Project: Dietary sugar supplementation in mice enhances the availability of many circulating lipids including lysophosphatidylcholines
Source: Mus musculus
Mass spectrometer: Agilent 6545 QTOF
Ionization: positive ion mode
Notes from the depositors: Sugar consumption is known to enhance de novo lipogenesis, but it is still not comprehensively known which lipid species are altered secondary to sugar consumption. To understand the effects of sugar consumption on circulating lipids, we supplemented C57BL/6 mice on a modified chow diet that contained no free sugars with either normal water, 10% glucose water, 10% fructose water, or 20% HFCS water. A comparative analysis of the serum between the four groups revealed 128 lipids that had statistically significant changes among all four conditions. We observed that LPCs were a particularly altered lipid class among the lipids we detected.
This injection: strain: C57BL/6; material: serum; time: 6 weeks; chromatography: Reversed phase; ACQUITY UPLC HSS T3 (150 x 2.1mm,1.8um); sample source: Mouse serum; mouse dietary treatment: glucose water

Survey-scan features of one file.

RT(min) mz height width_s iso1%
1.27 485.4 7.7e3 3 29
1.27 384.8 5.3e3 3 14
1.27 385.3 2.7e3 4 -
1.29 162.1 1.7e4 1 4
1.29 973.3 7.7e3 4 40
1.30 204.1 7.5e4 1 8
1.30 990.4 9.5e3 4 35
1.30 1149.3 5.8e3 4 33
1.31 258.1 3.2e5 3 7
1.31 184.1 1.6e4 3 6
1.31 159.1 4.8e3 3 -
1.31 166.1 4.0e3 3 -
1.31 248.1 2.6e3 1 -
1.32 202.2 5.0e3 2 16
1.33 162.1 8.0e4 4 7
1.33 160.1 4.8e4 4 7
1.33 202.2 6.2e3 2 13
1.33 204.1 2.7e5 4 8
1.33 160.1 8.4e3 4 16
1.33 248.1 3.4e3 3 25
1.33 218.1 2.4e3 4 -
1.34 192.2 8.7e3 2 11
1.34 564.4 2.4e3 2 -
1.34 476.3 2.2e3 2 -
1.35 166.1 8.3e3 5 16
1.35 202.2 6.7e3 3 14
1.35 191.1 3.2e3 3 13
1.35 174.1 3.0e3 4 16
1.35 349.2 2.3e3 2 -
1.36 275.1 5.0e3 2 6
1.36 319.1 4.7e3 3 16
1.36 158.1 4.4e3 3 9
1.36 432.3 4.2e3 2 23
1.36 231.1 3.1e3 5 -
1.36 363.2 2.4e3 3 19
1.36 153.1 2.4e3 6 -
1.36 154.1 2.3e3 5 -
1.36 247.1 2.2e3 3 -
1.36 481.3 2.2e3 1 -
1.37 203.1 3.2e3 4 -
1.37 564.4 3.1e3 5 -
1.37 205.1 2.9e3 5 20
1.37 608.4 2.4e3 6 35
1.37 235.2 2.2e3 3 15
1.38 280.1 2.5e4 2 8
1.38 257.1 9.3e3 2 10
1.38 393.2 6.9e3 2 -
1.38 221.0 4.5e3 2 12
1.38 226.1 2.4e3 3 13
1.38 305.2 9.2e3 2 -
1.40 520.3 4.5e3 7 28
1.41 437.2 7.8e3 5 21
1.41 476.3 5.7e3 6 23
1.41 481.3 5.1e3 4 25
1.41 525.3 3.4e3 5 16
1.41 569.3 2.3e3 5 31
1.42 393.2 1.2e4 3 18
1.42 235.2 2.2e3 5 15
1.43 349.2 1.8e4 4 15
1.43 432.3 7.2e3 5 -
1.43 274.1 2.8e3 5 -
1.43 305.2 2.9e4 3 12
1.43 316.2 2.1e4 3 16
1.43 388.3 8.3e3 6 19
1.43 344.2 7.8e3 5 16
1.43 371.2 3.2e3 7 25
1.43 384.8 2.3e3 3 -
1.44 261.1 3.1e4 3 9
1.44 327.2 8.0e3 4 15
1.44 409.2 2.3e3 4 21
1.45 217.1 2.9e4 3 8
1.45 283.2 1.1e4 3 13
1.45 239.1 7.4e3 4 15
1.45 365.2 3.4e3 3 -
1.45 321.1 3.3e3 3 15
1.45 195.1 2.5e3 3 -
1.46 277.1 2.8e3 3 -
1.51 173.1 5.7e3 5 -
1.52 300.2 3.4e3 4 10
1.53 599.4 2.8e4 3 27
1.54 513.4 2.5e3 4 32
1.55 526.4 9.7e3 4 21
1.56 526.9 6.2e3 4 12
1.56 882.6 4.6e3 4 52
1.57 441.8 8.5e3 4 17
1.57 442.3 4.5e3 4 11
1.58 165.1 3.5e3 6 -
1.58 156.1 2.4e3 6 18
1.60 430.2 7.2e3 7 24
1.72 331.2 2.7e3 6 20
1.72 226.2 2.8e3 3 22
1.72 309.2 2.5e3 4 23
1.75 226.2 3.4e3 3 18
1.80 384.3 3.1e3 7 29
1.81 367.3 3.0e3 6 -
1.82 583.4 3.0e3 8 33
1.82 583.9 2.4e3 8 -
1.89 713.4 2.2e3 5 38
1.91 460.3 5.1e3 2 -
1.91 442.3 4.3e3 7 24
1.91 489.3 3.5e3 2 -
1.93 476.3 4.5e3 3 -
1.95 409.2 2.4e4 8 -
1.96 281.1 1.9e4 7 -
1.96 432.2 7.2e3 9 17
1.96 795.3 4.7e3 6 52
1.96 387.2 1.3e6 7 23
1.96 404.2 2.2e5 7 19
1.96 474.3 1.6e5 7 22
1.96 488.3 2.1e4 8 27
1.96 425.1 2.0e4 8 22
1.96 460.3 6.6e3 3 28
1.96 503.3 4.7e3 6 28
1.96 263.1 3.2e3 8 -
1.96 811.3 2.4e3 6 47
1.97 267.1 1.4e5 7 12
1.97 410.2 5.2e3 9 18
1.98 790.4 3.9e4 6 42
1.98 431.2 3.2e4 10 -
1.98 369.2 1.5e4 8 23
1.98 282.1 3.1e3 8 -
1.99 249.1 5.5e3 7 -
2.00 265.1 2.2e3 8 -
2.05 500.4 3.2e3 8 31
2.13 274.3 2.7e3 7 17
2.17 159.0 3.7e3 288 -
2.23 558.4 2.3e3 8 32
2.30 343.3 2.4e3 6 23
2.43 199.0 4.5e3 540 -
2.43 267.1 3.6e3 7 16
2.43 409.2 2.5e3 7 26
2.45 488.3 3.6e3 7 34
2.46 387.2 9.4e3 7 18
2.46 237.1 5.0e3 4 -
2.46 320.3 4.4e3 8 27
2.47 474.3 5.5e3 7 -
2.47 352.9 3.3e3 190 -
2.50 177.0 8.6e3 330 -
2.60 304.3 3.0e3 9 24
2.69 230.2 3.9e3 8 21
2.76 288.3 5.3e3 7 20
2.76 456.3 3.5e3 7 28
2.78 369.2 4.2e3 7 -
2.79 470.3 2.3e3 7 -
2.81 280.2 3.3e3 6 20
2.82 327.1 2.9e3 7 -
2.82 219.2 2.5e3 7 18
3.05 501.4 2.5e3 7 32
3.08 542.3 3.9e4 7 26
3.26 468.3 3.5e3 7 24
3.29 518.3 1.1e4 7 24
3.34 494.3 3.1e3 9 -
3.34 848.5 2.4e3 11 52
3.35 804.5 2.6e3 10 -
3.45 568.3 6.0e4 7 26
3.46 760.5 2.4e3 11 51
3.50 716.4 2.2e3 10 -
3.57 494.3 2.8e4 8 23
3.65 544.3 4.7e4 7 25
3.66 568.3 3.6e5 8 32
3.66 314.3 3.4e3 9 23
3.66 616.5 2.7e3 7 -
3.72 184.1 4.8e3 11 -
3.74 520.3 9.1e4 7 21
3.76 528.4 3.5e3 3 -
3.76 572.4 3.3e3 9 33
3.82 616.2 4.3e4 10 32
3.84 526.3 5.7e3 8 35
3.84 528.4 5.1e3 7 31
3.88 544.3 4.2e5 8 28
3.91 484.4 6.3e3 8 27
3.96 440.4 6.5e3 8 24
4.03 520.3 6.6e5 8 26
4.04 542.3 3.9e3 7 -
4.05 396.3 5.1e3 8 23
4.10 502.3 3.7e3 8 34
4.11 371.2 5.8e3 7 -
4.14 335.3 2.7e3 8 20
4.14 352.3 2.5e3 8 -
4.17 570.4 5.1e3 7 33
4.23 478.3 2.7e3 8 28
4.29 546.4 4.2e3 8 31
4.51 496.3 7.5e4 7 20
4.51 184.1 4.1e3 8 9
4.63 546.4 2.6e4 7 26
4.63 506.3 9.6e3 9 28
4.64 678.5 2.4e3 10 39
4.65 576.3 4.8e4 9 32
4.65 489.2 4.0e4 8 26
4.65 590.3 8.6e3 9 37
4.65 249.1 3.9e3 9 -
4.66 369.2 4.0e3 9 -
4.70 634.5 2.7e3 10 38
4.75 556.4 2.5e3 15 33
4.78 590.4 3.0e3 9 34
4.84 512.4 2.2e3 14 -
4.89 546.4 2.4e3 10 -
4.92 518.3 3.7e3 7 31
4.92 496.3 5.4e5 8 25
4.94 184.1 3.8e3 9 -
4.97 522.4 2.1e4 8 25
5.17 454.3 7.9e3 7 22
5.17 426.4 2.7e3 10 28
5.18 282.3 5.0e3 32 -
5.22 282.3 5.4e3 17 21
5.29 281.2 2.9e3 10 -
5.36 522.4 2.4e5 8 23
5.75 282.3 5.8e3 15 -
5.94 356.4 2.2e3 14 30
6.38 576.3 4.5e3 7 35
6.39 590.3 2.7e3 7 32
6.69 524.4 8.7e3 8 26
7.21 524.4 9.5e4 7 21
7.42 675.3 2.6e3 8 -
7.43 738.4 3.5e4 5 35
7.45 654.3 1.6e5 7 29
7.45 724.4 7.5e4 6 33
7.45 637.3 6.8e4 7 28
7.45 659.3 1.3e4 7 34
7.45 681.3 8.2e3 7 32
7.54 482.3 5.3e3 8 27
7.64 256.3 2.4e3 18 -
7.95 440.4 7.1e3 2 -
8.02 440.4 2.3e4 5 26
8.09 846.7 2.8e3 12 -
8.65 904.7 3.6e3 13 46
8.84 430.4 2.3e3 3 35
8.92 473.4 2.6e3 7 36
9.21 962.7 3.3e3 13 -
9.46 473.4 3.8e3 7 -
9.76 519.4 3.6e3 14 21
9.77 1020.8 3.5e3 12 -
10.20 282.3 1.8e4 11 18
10.20 256.3 2.6e3 11 22
10.22 304.3 3.2e3 8 -
10.24 1078.8 3.8e3 11 53
10.26 284.3 8.1e3 6 21
10.29 548.4 3.6e3 16 -
10.29 548.9 2.4e3 17 -
10.59 310.3 1.6e4 7 20
10.62 659.5 2.6e3 6 42
10.63 332.3 2.3e3 4 25
10.65 1136.9 2.8e3 12 -
10.67 577.4 7.0e3 12 25
10.69 578.0 4.3e3 13 -
10.72 637.5 2.5e3 7 33
10.82 615.5 2.7e3 6 34
10.92 593.4 2.5e3 7 30
10.96 310.3 5.1e3 8 23
11.00 571.4 2.7e3 7 32
11.03 468.4 1.7e4 7 28
11.09 336.3 3.8e3 7 31
11.11 549.4 2.3e3 7 -
11.12 606.5 8.9e3 13 30
11.14 607.0 5.9e3 12 -
11.14 1194.9 2.2e3 13 -
11.48 635.5 9.0e3 13 30
11.48 636.0 6.8e3 12 -
11.82 664.5 9.1e3 12 -
11.84 371.3 3.6e3 6 27
11.84 665.5 3.3e3 11 12
11.85 665.0 7.2e3 12 13
11.85 393.3 3.9e3 6 21
12.16 693.5 9.4e3 12 -
12.16 694.0 6.6e3 12 -
12.18 694.5 3.1e3 12 -
12.30 417.2 3.3e3 6 23
12.33 711.4 2.2e3 2 -
12.36 665.3 7.7e3 6 38
12.37 722.4 2.2e5 6 37
12.37 638.3 1.0e5 5 29
12.37 621.3 9.5e4 5 27
12.37 643.3 4.6e4 6 31
12.37 736.4 1.3e4 6 41
12.37 1263.6 4.2e3 4 68
12.38 659.3 7.3e3 7 32
12.38 694.4 3.5e3 6 43
12.39 708.4 3.2e5 7 40
12.46 722.6 8.2e3 9 33
12.46 723.1 6.3e3 12 -
12.53 540.4 7.5e3 6 33
12.69 312.3 2.6e4 5 17
12.69 334.3 6.8e3 4 21
12.70 304.3 3.8e3 6 20
12.71 220.9 3.4e3 342 -
12.72 282.3 1.1e4 11 20
12.77 360.3 4.5e4 7 21
12.77 697.7 8.6e3 8 44
12.77 619.6 4.2e3 8 44
12.77 752.1 4.0e3 12 21
12.77 382.4 2.9e3 9 25
12.78 751.6 4.9e3 12 44
12.83 675.7 3.9e5 6 49
12.83 240.2 2.4e3 7 23
12.83 170.2 2.2e3 7 -
12.83 254.2 2.2e3 7 23
12.84 338.3 8.2e5 7 23
12.84 321.3 9.8e3 7 25
12.84 198.2 2.6e3 6 15
12.84 212.2 2.4e3 7 -
12.84 303.3 2.2e3 7 30
12.85 226.2 2.3e3 7 20
13.02 780.6 4.2e3 11 50
13.02 781.1 3.7e3 10 -
13.19 321.3 2.4e3 6 30
13.20 338.3 1.9e5 6 19
13.20 675.7 4.1e4 5 38
13.20 360.3 5.1e3 7 -
13.29 642.4 4.5e3 5 51
13.29 809.6 2.7e3 11 52
13.30 712.5 3.7e3 5 49
13.31 810.1 2.5e3 12 -
14.19 801.6 1.5e4 5 47
14.19 822.5 8.3e3 6 49
14.20 828.6 2.3e3 5 49
14.43 701.6 2.6e3 6 44
14.59 804.6 3.0e3 9 46
14.73 606.5 2.5e3 5 43
14.78 881.5 3.7e3 6 49
14.78 876.6 3.2e3 6 53
14.78 599.5 3.2e3 6 47
14.80 679.7 6.2e3 5 48
14.81 340.4 5.9e4 6 22
14.83 705.7 2.5e3 5 50
14.83 366.4 1.5e4 6 22
14.89 568.5 4.8e3 6 30
14.92 830.6 2.6e3 12 -
14.95 429.4 4.7e3 6 28
14.95 522.5 2.2e3 5 34
14.97 740.5 4.1e3 5 51
14.97 670.5 3.1e3 5 44
15.17 366.4 3.1e3 6 32
15.18 756.6 8.0e3 14 41
15.26 802.5 5.8e3 7 42
15.27 780.6 4.0e4 6 40
15.27 806.6 9.1e3 7 44
15.50 782.6 8.8e3 8 44
15.72 756.6 6.5e3 9 47
15.73 725.6 7.2e3 4 40
15.75 703.6 3.8e4 6 36
15.76 806.6 1.2e6 2 -
15.80 1231.3 3.0e3 7 -
15.81 806.6 1.8e6 4 50
15.81 1612.1 3.3e4 5 102
15.81 1634.1 6.1e3 7 131
15.84 1232.3 4.1e3 7 -
15.85 828.6 1.1e5 11 43
15.85 829.1 5.3e3 10 20
15.85 1231.8 4.7e3 7 -
15.85 832.6 4.5e3 2 -
15.85 1004.5 2.7e3 12 51
15.86 844.5 5.6e3 13 47
15.86 896.5 4.7e3 13 48
15.89 913.5 2.7e3 10 49
15.98 832.6 1.1e5 4 -
15.99 854.6 1.8e4 6 45
16.08 832.6 1.2e5 5 45
16.08 729.6 4.3e3 4 38
16.09 806.6 1.4e5 5 43
16.09 782.6 5.0e5 1 -
16.09 732.6 3.3e4 5 37
16.09 909.5 2.4e4 6 42
16.10 974.7 6.2e3 5 53
16.10 988.7 2.5e3 6 66
16.13 904.6 1.3e5 6 44
16.13 627.5 1.1e5 6 37
16.13 887.6 7.0e4 6 43
16.13 786.6 2.8e3 3 16
16.15 782.6 2.0e6 6 47
16.15 764.5 6.6e3 6 41
16.16 805.6 9.8e3 3 -
16.18 1564.1 2.9e4 4 95
16.23 805.1 2.4e3 5 -
16.24 804.6 6.7e4 6 40
16.24 820.5 3.4e3 5 45
16.24 872.5 3.1e3 5 46
16.29 830.6 9.9e3 5 44
16.29 603.5 2.2e3 5 43
16.30 722.6 2.2e3 8 50
16.31 808.6 1.4e5 9 43
16.32 761.6 1.6e4 2 -
16.33 758.6 1.4e6 3 -
16.34 810.6 1.1e4 10 -
16.35 1540.1 5.2e3 8 -
16.35 700.6 5.0e3 6 44
16.35 1566.1 3.2e3 6 106
16.38 758.6 2.1e6 3 45
16.38 1516.1 4.7e4 5 91
16.38 1541.1 2.8e3 8 -
16.38 770.1 2.5e3 7 21
16.38 1538.1 7.7e3 6 114
16.38 769.6 2.8e3 8 50
16.39 1159.8 4.3e3 7 46
16.39 1159.3 3.2e3 7 110
16.41 781.1 4.4e3 11 -
16.43 848.5 4.7e3 15 -
16.43 796.5 4.3e3 20 45
16.46 790.6 4.2e3 14 50
16.47 849.5 2.2e3 14 33
16.48 784.6 1.0e5 2 -
